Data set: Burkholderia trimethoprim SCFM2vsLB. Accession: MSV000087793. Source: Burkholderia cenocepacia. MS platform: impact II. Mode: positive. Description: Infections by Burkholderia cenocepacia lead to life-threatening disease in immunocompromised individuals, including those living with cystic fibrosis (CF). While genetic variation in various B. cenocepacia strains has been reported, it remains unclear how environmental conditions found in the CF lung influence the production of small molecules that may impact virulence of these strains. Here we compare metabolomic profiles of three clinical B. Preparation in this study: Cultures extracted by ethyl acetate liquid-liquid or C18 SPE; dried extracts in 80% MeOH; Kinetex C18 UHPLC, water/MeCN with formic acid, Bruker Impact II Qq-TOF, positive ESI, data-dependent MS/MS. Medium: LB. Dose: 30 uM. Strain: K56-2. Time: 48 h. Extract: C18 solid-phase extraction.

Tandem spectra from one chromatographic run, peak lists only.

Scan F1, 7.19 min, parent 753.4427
360.1908 100
263.1383 26

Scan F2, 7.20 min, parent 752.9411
360.1910 100
263.1386 28
752.9410 14
70.0645 5

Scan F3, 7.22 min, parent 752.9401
360.1906 100
263.1381 24
752.9397 14
459.2595 4

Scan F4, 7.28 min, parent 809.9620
360.1909 100
263.1383 19

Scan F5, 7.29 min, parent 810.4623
360.1907 100
263.1382 18

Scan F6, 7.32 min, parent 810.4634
360.1908 100
263.1389 20

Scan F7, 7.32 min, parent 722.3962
722.3954 100
298.1762 26
199.1071 17
397.2438 14
171.1124 9
296.1966 9
344.1795 9
72.0802 7
227.1020 5
369.2486 4
496.3119 4
229.1549 4

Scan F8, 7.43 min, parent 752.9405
360.1906 100
263.1381 22
361.1941 21
752.9398 13
459.2594 5

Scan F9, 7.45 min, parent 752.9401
360.1905 100
263.1380 22
361.1938 22
752.9399 13
459.2588 5

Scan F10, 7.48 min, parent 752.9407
360.1909 100
263.1383 26
361.1941 22
752.9407 12
459.2593 4

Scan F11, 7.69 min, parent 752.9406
360.1913 100
263.1386 23
671.0243 7
70.0647 6

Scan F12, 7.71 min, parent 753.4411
360.1908 100
263.1385 27
70.0649 7
670.6907 6
244.1916 4
459.2579 4

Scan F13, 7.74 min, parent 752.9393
360.1911 100
263.1380 30
752.9391 20
70.0651 7
211.1438 5

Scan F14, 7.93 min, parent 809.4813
473.2748 100
376.2222 11
342.1807 8
572.3448 5
70.0645 4

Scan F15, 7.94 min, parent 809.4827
473.2749 100
376.2219 10
342.1810 6
245.1265 6
572.3433 4

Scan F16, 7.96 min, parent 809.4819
473.2751 100
376.2227 12
527.2825 6
342.1814 6
70.0648 6
245.1285 5
572.3440 4

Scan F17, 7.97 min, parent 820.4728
820.4720 100
473.2751 23
763.9326 20
183.1481 15
211.1433 15
70.0645 7
308.1980 3

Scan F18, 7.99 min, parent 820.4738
820.4724 100
473.2744 26
763.9319 19
211.1433 17
183.1487 17
70.0648 7
809.9821 4
308.1961 4
126.0544 3

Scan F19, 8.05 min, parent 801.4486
360.1913 100
263.1387 22
696.9000 9
70.0646 6

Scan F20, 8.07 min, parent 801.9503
360.1911 100
263.1381 24
696.3976 11
70.0651 6

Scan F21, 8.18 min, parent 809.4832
473.2749 100
376.2221 11
342.1799 5
572.3434 4
245.1283 4

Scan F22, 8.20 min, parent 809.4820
473.2748 100
809.4818 32
376.2221 10
342.1799 6
572.3431 4
245.1284 4

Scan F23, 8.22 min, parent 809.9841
473.2747 100
376.2220 9
342.1795 6
572.3436 4
245.1280 4
360.1923 4

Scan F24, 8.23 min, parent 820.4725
820.4717 100
473.2752 24
763.9307 20
183.1486 19
70.0646 10
308.1954 4

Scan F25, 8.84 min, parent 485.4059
243.2061 100
99.0911 77
226.2030 39
183.1488 7
100.0960 7
127.1115 5

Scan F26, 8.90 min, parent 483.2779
483.2782 100
172.1691 14
95.0333 10
108.0414 4

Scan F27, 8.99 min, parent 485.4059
243.2058 100
99.0913 61
226.2026 29
183.1484 8
100.0965 7
127.1110 5

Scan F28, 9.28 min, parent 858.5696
585.3630 100
512.3108 43
312.1585 42
330.1691 28
555.3659 25
397.2111 13
348.1807 8
384.2029 7
399.2268 7
468.2975 6
313.1611 5
411.2278 5

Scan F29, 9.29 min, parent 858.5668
585.3631 100
512.3102 43
312.1582 43
330.1688 26
555.3652 25
397.2110 13
384.2035 9
348.1797 8
468.2964 7
399.2265 6
411.2272 6
313.1613 6

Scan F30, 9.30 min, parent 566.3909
296.1935 100
179.1274 22
223.1410 20
244.2135 14
266.1957 10
211.1172 10
297.1968 8
157.1456 5
95.0337 4
